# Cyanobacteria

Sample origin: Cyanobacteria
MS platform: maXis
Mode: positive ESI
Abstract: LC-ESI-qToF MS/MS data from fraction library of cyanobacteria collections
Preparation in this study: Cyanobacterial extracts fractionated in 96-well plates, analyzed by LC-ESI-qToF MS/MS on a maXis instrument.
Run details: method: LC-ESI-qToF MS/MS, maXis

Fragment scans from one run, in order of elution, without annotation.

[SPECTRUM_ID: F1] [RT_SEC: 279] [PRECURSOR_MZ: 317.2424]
# mass/charge;Rel. Int. %
299.1974;100
315.2253;27
300.1979;17
315.1881;12
301.2094;9
315.1429;8
162.9773;7
161.8231;7
277.1367;7
239.1809;7
167.1417;7
252.9360;7
194.1555;6
287.1811;6
215.0825;6
141.0706;6
239.1007;6
97.9776;6

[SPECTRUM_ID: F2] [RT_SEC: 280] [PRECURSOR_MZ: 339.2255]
# mass/charge;Rel. Int. %
308.2218;100
207.1732;58
189.1630;24
119.0858;17
309.2236;17
303.2338;14
280.2298;14
145.0981;14
262.2112;12
102.0548;10
207.1430;9
208.1770;9
337.2392;9
131.0872;8
304.2312;8
257.2298;8
264.0502;8
170.0771;7

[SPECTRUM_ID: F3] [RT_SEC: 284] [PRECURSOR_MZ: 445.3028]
# mass/charge;Rel. Int. %
385.2365;100
268.1271;79
368.2036;79
392.2128;77
249.1553;73
411.2188;72
168.0251;70
401.8548;70
169.0199;69
120.0785;66
403.2083;66
164.1119;65
223.0700;62
372.2124;62
425.1938;62
168.0922;61
323.2128;61
443.2404;61

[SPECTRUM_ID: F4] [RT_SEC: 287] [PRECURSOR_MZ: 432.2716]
# mass/charge;Rel. Int. %
226.9539;100
334.1846;64
379.1714;57
417.2088;57
190.0901;56
266.1534;56
275.1693;56
258.1117;54
387.1762;53
385.6975;53
135.1219;52
200.0308;52
227.0109;52
309.1278;52
225.0816;51
259.0974;49
354.2113;49
414.6940;49

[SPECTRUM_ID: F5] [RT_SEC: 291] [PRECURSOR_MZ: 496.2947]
# mass/charge;Rel. Int. %
494.2046;100
478.2325;33
493.2506;21
296.0673;20
479.2233;19
450.2401;18
466.2786;18
213.0316;17
332.0987;14
467.4454;14
324.1361;14
272.1268;13
96.0468;13
387.9821;13
282.1209;12
393.1773;12
402.8363;12
475.1828;12

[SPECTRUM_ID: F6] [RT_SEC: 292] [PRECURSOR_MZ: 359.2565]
# mass/charge;Rel. Int. %
357.2370;100
340.1505;91
279.1926;87
156.0876;85
212.1619;79
278.1441;79
322.0508;78
357.2003;75
159.0828;72
283.0777;72
339.1273;72
149.1000;71
280.1723;68
317.1768;68
157.0986;66
199.1081;65
343.4175;65
344.1296;65

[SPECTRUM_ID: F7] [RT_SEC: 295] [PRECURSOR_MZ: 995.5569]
# mass/charge;Rel. Int. %
540.2041;100
478.2322;65
538.2553;53
494.1988;31
542.2003;29
541.2083;25
438.1736;25
432.1976;18
480.2278;15
539.2565;14
479.2354;12
496.1956;11
440.1700;10
364.0959;9
546.2222;7
541.2536;6
495.2000;6
433.2011;6

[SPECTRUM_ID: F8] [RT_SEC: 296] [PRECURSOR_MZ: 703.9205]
# mass/charge;Rel. Int. %
475.2250;100
476.2254;79
475.7274;56
476.7264;42
477.2253;37
424.2248;31
438.1718;17
477.7248;13
456.2513;13
432.1971;12
494.1992;12
425.2289;11
440.1711;11
426.2232;9
458.2315;8
410.1760;8
388.2483;7
439.1733;6

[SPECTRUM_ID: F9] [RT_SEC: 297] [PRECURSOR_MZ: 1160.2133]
# mass/charge;Rel. Int. %
475.2257;100
476.2239;85
475.7259;60
476.7256;37
703.8459;36
703.3480;29
702.8450;26
704.3466;22
704.8458;21
477.2235;19
456.2493;12
477.7241;10
705.3464;10
705.8472;7
424.2240;6
494.1970;6
478.2224;5
458.2486;4

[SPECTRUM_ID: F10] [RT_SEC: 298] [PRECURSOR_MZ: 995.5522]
# mass/charge;Rel. Int. %
540.2038;100
478.2333;67
438.1702;51
494.1973;45
542.1999;37
432.1965;36
541.2089;34
440.1707;31
538.2516;29
439.1742;17
496.1946;16
495.2006;14
434.1902;12
543.2014;10
479.2332;9
456.1880;8
410.1707;8
481.2343;8

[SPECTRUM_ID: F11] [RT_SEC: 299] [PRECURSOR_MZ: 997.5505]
# mass/charge;Rel. Int. %
478.2323;100
540.2030;89
438.1720;45
494.1972;35
542.2017;34
432.1971;26
541.2056;23
480.2357;18
433.1968;14
479.2342;14
496.1951;13
440.1707;13
538.2497;12
495.2028;12
546.2191;8
543.2050;7
434.1926;7
439.1792;6

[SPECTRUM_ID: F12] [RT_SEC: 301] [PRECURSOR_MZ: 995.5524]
# mass/charge;Rel. Int. %
540.2056;100
494.1989;57
478.2327;55
438.1721;47
542.2000;34
432.1977;31
541.2045;21
496.1938;20
543.2041;17
538.2542;16
440.1641;16
456.1860;14
434.1935;13
439.1741;11
495.2016;9
433.2044;9
420.1692;9
497.1814;8

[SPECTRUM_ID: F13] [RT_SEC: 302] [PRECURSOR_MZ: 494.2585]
# mass/charge;Rel. Int. %
444.2292;100
492.2460;93
223.1119;68
466.2340;68
199.1367;67
401.7995;62
413.4304;62
246.0867;57
478.2254;56
433.3124;54
186.0890;53
233.1168;53
492.1509;53
196.9998;52
483.2824;52
202.0764;51
266.1564;51
466.1653;51

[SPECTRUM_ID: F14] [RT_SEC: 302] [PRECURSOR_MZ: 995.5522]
# mass/charge;Rel. Int. %
540.2012;100
438.1722;62
494.1988;59
478.2323;41
541.2062;36
432.2000;33
542.1989;30
496.1937;23
440.1683;22
495.2029;16
434.1964;16
439.1718;13
410.1727;9
538.2543;9
481.2275;9
544.1968;8
433.2034;8
546.2167;8

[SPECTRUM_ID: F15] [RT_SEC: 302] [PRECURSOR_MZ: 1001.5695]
# mass/charge;Rel. Int. %
478.2321;100
480.2307;47
479.2379;29
542.2043;25
546.2207;16
540.2059;16
496.1983;12
541.2111;10
438.1726;10
439.1748;9
494.1958;8
543.2100;7
481.2349;7
495.1945;6
544.2061;5
440.1660;5
548.2198;4
547.2124;4

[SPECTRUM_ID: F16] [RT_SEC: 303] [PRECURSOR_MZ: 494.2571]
# mass/charge;Rel. Int. %
492.2436;100
492.3071;47
491.2417;39
426.2248;37
491.3039;34
438.1952;29
406.2151;28
476.2384;28
490.8997;28
262.2199;27
410.4535;26
420.1883;26
322.7768;26
466.2389;26
224.1950;25
382.8299;25
469.6689;25
241.9709;24

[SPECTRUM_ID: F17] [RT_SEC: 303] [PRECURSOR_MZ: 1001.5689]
# mass/charge;Rel. Int. %
478.2321;100
480.2317;30
479.2372;25
542.2007;19
540.2026;13
440.1692;10
481.2356;10
496.1957;7
433.2059;6
546.2224;6
441.1654;6
432.1916;6
456.1847;6
541.2076;5
434.1947;5
438.1719;4
547.2279;4
494.2020;4

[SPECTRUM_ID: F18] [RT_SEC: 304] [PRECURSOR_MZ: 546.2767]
# mass/charge;Rel. Int. %
478.2334;100
480.2329;35
479.2336;34
481.2337;15
456.2588;8
402.2062;7
477.8857;7
527.1921;7
193.1530;6
197.0779;6
165.1307;6
238.9407;6
310.1990;6
316.3097;6
482.2077;6
197.0472;6
311.1741;6
317.2200;6

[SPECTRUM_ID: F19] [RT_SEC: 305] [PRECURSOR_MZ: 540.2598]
# mass/charge;Rel. Int. %
494.1977;100
495.2028;40
496.1936;39
438.1685;34
432.1980;26
538.2462;22
360.1613;19
374.2000;18
392.2019;18
342.1553;17
280.1535;14
439.1800;14
448.1787;12
420.1674;12
262.1483;10
441.1748;10
198.1635;10
343.1529;10

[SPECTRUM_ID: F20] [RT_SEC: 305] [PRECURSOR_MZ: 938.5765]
# mass/charge;Rel. Int. %
480.2327;100
478.2346;81
479.2370;48
481.2343;32
482.2375;5

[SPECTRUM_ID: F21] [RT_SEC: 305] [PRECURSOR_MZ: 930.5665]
# mass/charge;Rel. Int. %
478.2352;100
479.2374;17
480.2324;16
481.2343;2
475.2259;1

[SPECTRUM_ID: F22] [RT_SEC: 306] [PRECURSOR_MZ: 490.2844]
# mass/charge;Rel. Int. %
458.2440;100
156.0730;95
264.1599;91
424.2306;88
192.0998;84
471.3396;84
488.2296;78
487.2641;75
428.9119;74
191.1449;69
404.6886;69
483.1467;69
373.1732;68
425.1779;66
199.1507;65
218.0579;65
345.1315;65
409.1685;65

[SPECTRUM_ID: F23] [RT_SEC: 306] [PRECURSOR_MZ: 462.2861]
# mass/charge;Rel. Int. %
427.2267;100
428.2269;46
220.0563;38
221.0586;23
185.0165;20
426.2200;18
460.2602;18
459.2513;17
203.0514;14
109.1025;13
157.0226;12
133.1007;12
158.0232;10
202.0444;9
175.0553;9
149.0511;8
186.0971;8
161.0469;8

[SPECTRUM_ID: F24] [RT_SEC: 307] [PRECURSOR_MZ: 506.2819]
# mass/charge;Rel. Int. %
504.2480;100
358.1689;51
328.2264;50
490.2184;50
504.3491;50
281.0893;47
310.0830;47
367.2418;47
129.0905;46
408.2333;46
190.0869;45
347.1413;45
399.1307;45
164.1118;44
203.0362;44
467.2521;44
238.0860;43
463.1899;43

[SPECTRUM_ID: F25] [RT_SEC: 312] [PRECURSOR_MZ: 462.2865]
# mass/charge;Rel. Int. %
427.2249;100
428.2286;28
459.2476;21
426.2250;17
460.2662;11
189.1621;9
186.0186;8
221.0599;8
185.0139;8
409.2107;6
89.1150;6
301.8552;6
441.2526;6
220.0573;6
460.2351;6
202.0395;6
163.1525;6
223.1537;6

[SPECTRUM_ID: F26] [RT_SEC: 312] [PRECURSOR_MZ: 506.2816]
# mass/charge;Rel. Int. %
446.2072;100
504.2550;69
447.2150;64
161.1077;44
448.2029;39
449.2064;37
444.2030;33
446.2768;33
249.0868;32
304.0738;31
175.0071;31
280.1599;31
456.2509;31
478.2233;29
149.0562;28
155.0283;28
163.0687;28
234.9101;28

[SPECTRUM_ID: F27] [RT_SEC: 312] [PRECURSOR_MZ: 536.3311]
# mass/charge;Rel. Int. %
494.2048;100
478.2302;53
472.3189;50
280.1617;43
336.0546;39
360.1649;37
381.1425;33
392.2165;32
262.1462;31
136.0859;31
460.2382;31
195.0580;30
371.9676;30
360.1952;30
177.1301;29
403.2132;29
226.0974;28
350.1780;28

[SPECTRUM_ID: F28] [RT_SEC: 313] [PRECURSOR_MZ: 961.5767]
# mass/charge;Rel. Int. %
506.2297;100
478.2338;39
508.2289;32
507.2331;32
480.2312;18
479.2408;15
504.2531;11
446.2047;10
509.2367;9
505.2558;5
510.2421;4
522.2615;4
448.2089;4
481.2385;4
472.1700;3
446.2578;3
519.7170;3
607.6316;3

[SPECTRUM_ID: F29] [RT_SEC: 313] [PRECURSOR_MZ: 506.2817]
# mass/charge;Rel. Int. %
504.2489;100
446.2086;25
478.2406;13
458.2668;12
450.2372;11
444.7041;10
447.2097;10
448.2049;9
502.1751;9
262.2270;8
433.2138;8
482.2718;8
422.6753;8
470.2956;8
504.1720;8
299.1509;8
483.2631;8
494.3010;8

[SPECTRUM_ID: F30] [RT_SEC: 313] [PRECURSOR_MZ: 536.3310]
# mass/charge;Rel. Int. %
458.2201;100
472.1359;99
477.4128;99
494.2021;97
459.1720;90
534.3058;87
163.0688;81
438.1741;81
510.1713;79
517.2751;78
210.0608;75
322.6846;75
235.0994;73
405.2300;73
310.0630;72
327.8022;70
335.2554;70
368.2047;70

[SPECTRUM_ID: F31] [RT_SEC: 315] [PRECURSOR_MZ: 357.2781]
# mass/charge;Rel. Int. %
279.1911;100
324.2467;90
355.2842;82
284.1675;72
308.8722;72
207.1718;69
245.2260;65
215.0709;64
326.1176;64
311.1567;59
112.9924;58
227.1277;58
240.0679;58
337.1996;58
169.1131;56
342.1840;56
221.0922;55
229.0890;55

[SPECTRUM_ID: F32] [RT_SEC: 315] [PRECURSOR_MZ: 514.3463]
# mass/charge;Rel. Int. %
450.2399;100
482.2633;77
451.2435;39
483.2683;38
233.1909;35
218.0575;30
356.1243;28
340.1234;26
484.2592;23
342.1418;22
452.2403;18
183.0196;14
341.1336;14
215.1797;12
314.0999;12
165.0746;12
220.0605;12
511.2502;11

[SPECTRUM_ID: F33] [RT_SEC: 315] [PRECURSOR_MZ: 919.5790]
# mass/charge;Rel. Int. %
478.2332;100
462.2385;93
464.2371;48
480.2324;42
463.2419;26
479.2379;24
481.2338;13
466.2697;8
465.2395;7
467.2693;5
482.2287;3
461.2245;3
467.7391;2
185.0183;2
505.2335;2
464.3624;2
474.2561;2
201.1299;2

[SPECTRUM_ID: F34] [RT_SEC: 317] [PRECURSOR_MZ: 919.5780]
# mass/charge;Rel. Int. %
478.2311;100
462.2356;82
480.2285;63
463.2417;36
464.2358;30
465.2435;19
479.2321;19
481.2362;14
475.2132;10
466.2663;9
427.2188;9
467.2706;9
442.8200;7
734.4002;6
419.1705;6
565.3190;6
149.1042;6
249.9315;6

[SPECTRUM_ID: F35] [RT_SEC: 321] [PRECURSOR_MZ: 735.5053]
# mass/charge;Rel. Int. %
289.1774;100
407.2381;38
307.1884;37
478.2375;15
308.1844;15
261.1817;11
290.1777;10
617.8119;10
479.2498;9
480.2243;9
506.7952;9
199.0550;8
348.2318;8
649.2751;8
256.1201;8
553.3328;8
276.1699;8
179.1003;7

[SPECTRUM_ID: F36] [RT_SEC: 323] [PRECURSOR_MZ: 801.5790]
# mass/charge;Rel. Int. %
480.2285;100
479.2395;99
478.2316;98
200.1175;75
481.2404;75
333.1658;66
607.3549;65
797.5473;60
292.1830;59
388.1742;59
496.2108;57
263.0967;56
475.2436;55
289.1804;54
549.1179;54
506.7588;52
111.0544;51
240.2339;51

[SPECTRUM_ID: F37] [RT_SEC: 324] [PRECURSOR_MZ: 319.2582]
# mass/charge;Rel. Int. %
301.2120;100
302.2167;44
242.2818;40
317.2071;38
253.1978;32
190.8169;31
247.2798;27
228.9207;25
307.1422;24
162.9713;23
280.1485;23
225.2234;22
286.1591;22
233.1432;22
172.8019;20
203.1860;20
247.0889;19
253.2707;19

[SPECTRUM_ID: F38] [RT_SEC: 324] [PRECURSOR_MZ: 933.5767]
# mass/charge;Rel. Int. %
478.2331;100
480.2310;32
479.2357;24
481.2326;7
482.2350;1

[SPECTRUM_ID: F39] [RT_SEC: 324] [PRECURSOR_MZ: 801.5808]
# mass/charge;Rel. Int. %
480.2247;100
478.2344;66
479.2314;64
179.0732;54
735.4376;48
797.3923;46
312.1918;44
243.1105;43
797.2369;43
495.2794;40
508.3315;39
173.0714;39
553.7151;39
158.0701;38
433.1929;38
336.9096;37
487.7046;37
602.2886;37

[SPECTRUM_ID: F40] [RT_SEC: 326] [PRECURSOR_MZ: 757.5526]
# mass/charge;Rel. Int. %
479.2315;100
478.2338;95
227.1681;47
301.1805;45
755.2731;40
462.1662;38
675.4099;38
232.1530;36
263.1342;36
455.1853;34
464.2434;34
236.2796;34
419.2460;34
673.7973;34
339.1404;32
341.2178;31
755.7599;31
371.1706;30

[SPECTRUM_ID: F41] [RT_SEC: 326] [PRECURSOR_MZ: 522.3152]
# mass/charge;Rel. Int. %
520.2486;100
492.2432;39
462.2261;32
200.0546;32
439.1823;30
460.2115;29
262.2247;27
424.2400;27
367.6671;26
454.2984;26
206.1690;26
450.4384;25
520.1694;24
447.2679;24
479.1712;24
360.8875;23
413.2373;23
420.2571;23

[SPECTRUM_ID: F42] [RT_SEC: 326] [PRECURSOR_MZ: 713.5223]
# mass/charge;Rel. Int. %
387.7138;100
478.2383;95
533.4532;95
563.7892;94
659.3654;94
307.1727;81
107.0496;80
442.1901;80
541.7816;80
617.4325;77
317.1680;75
698.1782;75
159.0821;72
354.1037;72
488.2526;72
385.6750;70
247.1306;67
305.8940;67

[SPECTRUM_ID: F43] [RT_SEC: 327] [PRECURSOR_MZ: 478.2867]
# mass/charge;Rel. Int. %
476.2450;100
476.2173;72
476.7225;49
475.2286;48

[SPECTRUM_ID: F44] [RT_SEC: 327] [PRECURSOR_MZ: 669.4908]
# mass/charge;Rel. Int. %
295.1549;100
591.3926;94
527.4721;78
666.3641;77
330.6917;75
530.2271;73
281.1145;66
331.1840;66
475.2111;66
525.7003;66
368.9197;65
175.1084;64
255.1769;61
255.2150;61
351.1889;61
287.1354;60
373.1707;60
195.1760;58

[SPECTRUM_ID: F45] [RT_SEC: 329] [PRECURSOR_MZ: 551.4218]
# mass/charge;Rel. Int. %
295.1577;100
313.1660;75
263.1318;74
281.1404;60
279.1924;25
296.1605;22
331.1794;19
299.1534;15
314.1686;15
282.1449;11
219.1514;9
251.1292;9
264.1354;9
301.1689;8
237.1497;7
548.2822;7
315.1706;6
104.9994;6

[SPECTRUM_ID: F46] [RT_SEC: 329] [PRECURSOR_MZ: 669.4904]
# mass/charge;Rel. Int. %
591.3873;100
279.1890;74
273.1776;58
306.1210;50
666.3141;49
213.1538;47
374.2025;47
395.2546;46
169.0527;43
130.0346;42
264.1461;41
640.0972;41
218.0951;40
561.8312;40
290.0399;39
550.2036;38
280.1916;37
475.3986;37

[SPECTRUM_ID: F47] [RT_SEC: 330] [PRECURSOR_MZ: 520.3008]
# mass/charge;Rel. Int. %
460.2203;100
373.7059;53
461.2292;45
517.2488;38
209.1345;36
220.0489;35
119.0509;34
228.0962;34
149.0625;33
257.1009;33
394.7917;33
119.0890;31
255.7402;31
281.1450;31
409.1141;30
408.1125;29
462.2211;29
250.1259;29

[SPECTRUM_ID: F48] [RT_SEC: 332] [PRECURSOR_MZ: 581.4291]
# mass/charge;Rel. Int. %
579.3590;100
301.1741;80
331.1666;29
578.2596;22
579.3039;22
132.9624;21
558.3839;21
325.2111;19
412.8217;19
457.2137;19
476.2321;18
296.1141;18
305.1504;18
483.4857;17
422.2144;17
375.2079;16
445.2343;16
292.1517;16

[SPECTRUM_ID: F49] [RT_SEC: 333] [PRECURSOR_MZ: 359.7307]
# mass/charge;Rel. Int. %
279.1947;100
280.1965;50
281.1990;11
329.2037;7
296.1591;6
357.2396;6
195.0017;6
248.1038;6
319.0721;6
154.9485;6
177.9939;6
279.0342;6
280.9121;6
285.1169;6
291.1396;6
304.6853;6
98.9766;6
211.0705;6

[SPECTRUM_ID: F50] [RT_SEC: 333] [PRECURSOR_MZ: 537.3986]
# mass/charge;Rel. Int. %
279.1934;100
280.1959;10
494.1936;4
474.3501;3
281.2029;3
247.1599;3
195.0351;3
207.0108;2
214.0942;2
188.0209;2
360.2769;2
535.6408;2
249.1452;2
170.9680;2
274.1164;2
355.6722;2
406.2783;2
474.6709;2

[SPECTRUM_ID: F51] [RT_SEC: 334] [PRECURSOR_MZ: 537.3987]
# mass/charge;Rel. Int. %
279.1921;100
494.1994;32
535.3068;13
280.1965;13
438.1728;12
214.1171;11
496.2017;10
517.3180;10
439.1717;9
342.1513;9
478.2462;9
499.2873;9
534.2192;9
389.7164;8
195.1379;8
390.1880;8
156.0762;8
535.2570;8

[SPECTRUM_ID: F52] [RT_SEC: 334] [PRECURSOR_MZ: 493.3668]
# mass/charge;Rel. Int. %
381.1902;100
422.2235;100
274.1526;82
264.0982;77
458.2833;77
145.1098;76
397.7360;76
439.7056;74
446.2730;73
135.0844;69
107.0871;68
348.2727;68
424.2295;67
197.1054;65
259.1317;64
442.2631;64
410.6864;60
246.0956;59

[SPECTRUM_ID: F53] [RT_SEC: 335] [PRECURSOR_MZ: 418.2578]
# mass/charge;Rel. Int. %
258.1940;100
383.2302;98
391.1871;98
319.1681;95
165.0562;93
269.1117;91
109.1022;86
331.1926;86
136.0901;84
381.2072;84
289.0856;82
325.1795;80
347.6788;80
415.2521;80
275.1618;79
293.1362;79
330.0745;79
331.1600;79

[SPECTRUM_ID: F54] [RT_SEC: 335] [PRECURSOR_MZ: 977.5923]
# mass/charge;Rel. Int. %
478.2326;100
520.2454;74
521.2443;43
480.2323;39
522.2457;36
479.2383;18
481.2308;12
523.2333;9
422.3012;6
506.2391;6
617.3610;6
523.2706;6
153.0815;6
916.1385;6
476.9455;5
475.7077;5
585.2502;5
385.1805;5

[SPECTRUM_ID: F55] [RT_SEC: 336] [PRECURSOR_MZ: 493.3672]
# mass/charge;Rel. Int. %
288.9224;100
480.7159;89
395.1759;86
464.2748;84
192.1065;80
111.1172;77
490.2324;77
220.1868;70
466.2325;70
259.0834;67
480.2318;66
375.8599;64
213.0872;62
354.6705;62
150.8758;61
245.1222;61
164.0655;60
127.0376;59

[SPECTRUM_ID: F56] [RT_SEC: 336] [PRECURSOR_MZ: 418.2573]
# mass/charge;Rel. Int. %
248.1599;100
281.1585;97
295.1606;95
133.8497;94
315.1347;86
105.0743;84
139.1105;84
234.1105;82
293.0540;82
293.1358;82
369.1655;81
416.2944;81
288.1116;79
339.2075;79
388.2403;77
218.9130;76
331.1524;76
219.1752;73

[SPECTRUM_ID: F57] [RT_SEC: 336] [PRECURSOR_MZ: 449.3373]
# mass/charge;Rel. Int. %
406.2217;100
337.1569;73
243.1199;71
409.1388;59
154.1295;57
199.0938;55
424.2208;54
156.0694;52
341.1224;51
317.2331;49
226.1172;47
324.1249;47
165.9674;45
181.0974;45
243.1460;45
277.0731;45
205.1594;43
439.0669;43

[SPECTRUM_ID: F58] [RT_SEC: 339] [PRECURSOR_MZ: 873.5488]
# mass/charge;Rel. Int. %
478.2312;100
479.2367;35
480.2310;27
405.2591;10
420.2265;9
481.2288;9
418.2115;8
482.2421;5
815.5037;3
301.1756;3
536.2368;3
724.7327;3
385.1860;3
477.2913;3
612.2269;3
438.1487;3
260.0027;2
361.2311;2

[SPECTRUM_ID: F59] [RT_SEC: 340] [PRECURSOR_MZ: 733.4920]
# mass/charge;Rel. Int. %
289.1749;100
307.1877;53
290.1837;51
405.2161;37
361.2319;35
422.2208;27
315.1623;26
226.0869;24
731.7090;24
156.0970;23
492.2760;22
168.9491;22
315.8834;22
499.4813;21
201.0835;21
431.2245;21
420.2209;20
481.1775;20

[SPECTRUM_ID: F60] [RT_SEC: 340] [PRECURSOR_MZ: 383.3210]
# mass/charge;Rel. Int. %
271.1537;100
151.0075;10
121.0642;9
228.0570;9
239.1209;9
165.0931;9
272.1641;9
337.1611;9
230.0598;8
242.1120;8
173.1339;8
147.0786;8
367.1982;8
355.2096;7
153.0982;7
187.1209;7
219.0333;7
121.1028;7

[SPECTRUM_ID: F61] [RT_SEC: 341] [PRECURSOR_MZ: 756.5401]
# mass/charge;Rel. Int. %
361.2337;100
420.2248;35
362.2378;32
418.2109;25
422.2246;14
419.2101;10
421.2225;8
363.2405;8
436.2018;4
243.1256;3
541.3236;3
159.0810;3
361.1422;3
224.2683;3
265.1461;3
294.1650;3
478.2305;3
495.2475;3

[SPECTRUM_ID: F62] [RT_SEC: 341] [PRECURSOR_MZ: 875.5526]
# mass/charge;Rel. Int. %
478.2318;100
480.2312;27
479.2341;27
481.2319;10
420.2256;10
421.2249;4
422.2236;4
418.2118;4
419.2187;4
494.2516;2
439.4413;2
483.2459;2
202.0978;2
241.2025;2
478.3217;2
476.2184;2
464.8014;2
747.3538;2

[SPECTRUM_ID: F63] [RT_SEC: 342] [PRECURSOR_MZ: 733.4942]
# mass/charge;Rel. Int. %
289.1760;100
307.1877;52
405.2253;38
478.2366;20
290.1775;19
406.2269;18
308.1925;17
351.1840;16
549.2702;12
175.0930;11
141.0676;10
234.1164;10
715.4110;10
362.2393;9
716.3987;9
235.0460;9
407.2208;9
472.2496;9

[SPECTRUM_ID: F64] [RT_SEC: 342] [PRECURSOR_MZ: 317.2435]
# mass/charge;Rel. Int. %
315.2252;100
261.1694;24
269.1373;24
221.0232;23
128.0612;22
174.9035;22
252.1349;21
298.7430;20
249.0823;20
125.0658;19
271.2046;19
149.8971;19
170.1049;19
198.9954;19
200.9145;19
153.0959;19
174.0991;19
245.1127;19

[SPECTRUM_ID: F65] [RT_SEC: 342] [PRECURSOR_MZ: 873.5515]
# mass/charge;Rel. Int. %
478.2337;100
480.2311;26
479.2336;22
420.2238;15
481.2376;6
418.1985;5
212.8083;4
279.0802;4
421.2294;4
482.0971;4
438.1997;4
482.2503;4
209.0512;3
536.2572;3
276.0665;3
155.1018;3
235.2108;3
281.1919;3

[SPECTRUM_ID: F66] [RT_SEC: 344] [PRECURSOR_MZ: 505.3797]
# mass/charge;Rel. Int. %
264.1558;100
265.1565;63
374.2319;50
366.1872;46
161.0540;39
105.0662;32
470.2591;32
503.2875;28
375.2350;28
266.1555;26
164.1083;26
352.1791;26
201.0784;25
450.7019;25
159.0550;24
387.1668;24
435.2393;24
490.7023;24

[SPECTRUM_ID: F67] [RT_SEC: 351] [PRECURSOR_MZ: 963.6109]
# mass/charge;Rel. Int. %
492.2487;100
493.2516;35
494.2462;30
495.2502;11
490.2390;4
478.2376;3
496.2316;2
489.2477;2
494.4084;2
495.4074;2
363.2555;2
461.7701;2
920.2322;1
202.8913;1
491.2684;1
492.1353;1
389.4059;1
872.3724;1

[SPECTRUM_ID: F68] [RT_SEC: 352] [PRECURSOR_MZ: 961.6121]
# mass/charge;Rel. Int. %
492.2476;100
493.2516;33
494.2458;22
495.2489;9
488.2507;7
490.2493;6
489.2516;3
460.2323;2
496.2607;2
489.2939;2
637.1806;2
339.8930;2
494.4439;2
306.1176;2
492.8929;2
368.6798;2
491.2633;2
422.7954;1

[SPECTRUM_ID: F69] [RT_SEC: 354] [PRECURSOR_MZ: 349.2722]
# mass/charge;Rel. Int. %
347.2171;100
326.0497;28
279.1082;26
258.1323;22
163.1167;21
119.0334;20
288.9289;19
304.6981;18
317.0548;18
339.6502;18
308.1712;18
194.0934;17
263.0601;17
269.3033;17
197.1355;16
233.0667;16
258.2506;16
183.2349;15

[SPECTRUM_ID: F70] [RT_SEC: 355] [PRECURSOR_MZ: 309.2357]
# mass/charge;Rel. Int. %
307.1865;100
175.1138;45
277.2179;44
279.2293;37
159.1259;35
133.1000;33
183.1164;28
259.1532;27
293.2509;27
275.2025;25
255.1007;25
291.2268;24
223.1717;23
197.1391;23
141.0768;22
211.1217;22
169.1068;22
223.1503;22

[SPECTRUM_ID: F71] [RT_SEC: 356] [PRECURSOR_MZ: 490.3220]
# mass/charge;Rel. Int. %
488.2452;100
457.2484;22
313.2749;22
471.3031;18
276.2518;18
412.4823;17
437.1465;17
239.1490;17
351.6823;17
386.1843;17
292.2369;16
428.2798;16
289.1562;16
147.1205;16
469.2878;16
488.5178;16
337.2092;16
331.1993;15

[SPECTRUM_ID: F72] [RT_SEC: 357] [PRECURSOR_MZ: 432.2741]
# mass/charge;Rel. Int. %
317.2110;100
230.0783;88
424.1919;81
266.1845;76
335.1768;76
387.1313;76
320.2350;73
384.2793;73
195.0681;72
231.1905;72
46.0482;71
273.0956;71
231.0967;68
206.1125;67
333.1470;67
196.1396;65
377.1533;65
422.6605;65

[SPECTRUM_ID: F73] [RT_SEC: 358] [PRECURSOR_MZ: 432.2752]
# mass/charge;Rel. Int. %
432.2294;100

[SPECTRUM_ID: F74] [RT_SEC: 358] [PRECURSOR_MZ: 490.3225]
# mass/charge;Rel. Int. %
488.2982;100
294.1862;92
360.1616;81
488.2584;65
442.1855;55
134.0777;53
433.2735;52
172.0546;50
445.2348;50
354.1461;49
213.1163;48
294.0815;48
410.1620;48
437.2841;48
458.2403;48
124.1573;47
383.1540;47
350.8806;46
